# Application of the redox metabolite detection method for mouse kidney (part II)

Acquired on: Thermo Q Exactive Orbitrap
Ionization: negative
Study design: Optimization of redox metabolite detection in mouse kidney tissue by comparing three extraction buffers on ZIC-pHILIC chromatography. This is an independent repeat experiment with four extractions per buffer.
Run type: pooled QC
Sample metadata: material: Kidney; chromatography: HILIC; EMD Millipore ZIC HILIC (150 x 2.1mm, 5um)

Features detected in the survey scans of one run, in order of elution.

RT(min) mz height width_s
8.78 286.919 1.4e5 24
8.78 334.076 1.3e5 4
8.78 273.007 1.3e5 6
8.78 231.099 1.3e5 5
8.78 458.903 1.1e5 7
8.78 234.008 1.0e5 10
8.78 134.047 9.8e4 7
8.78 229.083 8.3e4 4
8.78 331.051 7.9e4 13
8.80 332.057 2.3e5 9
8.81 362.078 7.2e5 6
8.81 349.059 6.8e5 8
8.81 333.077 2.4e5 18
8.81 177.092 2.3e5 52
8.81 321.047 2.2e5 6
8.81 310.724 1.4e5 7
8.81 263.071 1.1e5 10
8.81 278.002 9.3e4 6
8.81 374.054 9.0e4 4
8.81 73.792 8.9e4 10
8.81 310.115 8.4e4 7
8.81 283.114 8.3e4 4
8.81 615.183 8.3e4 7
8.81 250.145 8.2e4 4
8.83 155.066 3.6e5 16
8.83 319.048 2.0e5 8
8.83 102.028 1.7e5 15
8.83 288.917 1.0e5 4
8.83 340.078 9.5e4 12
8.83 311.129 8.8e4 10
8.86 192.023 9.8e5 21
8.86 339.057 8.2e5 11
8.86 84.009 5.3e5 60
8.86 96.978 3.1e5 41
8.86 328.077 2.6e5 12
8.86 229.988 1.7e5 11
8.86 93.035 1.6e5 53
8.86 246.117 1.3e5 4
8.86 418.149 1.1e5 16
8.86 335.065 1.1e5 4
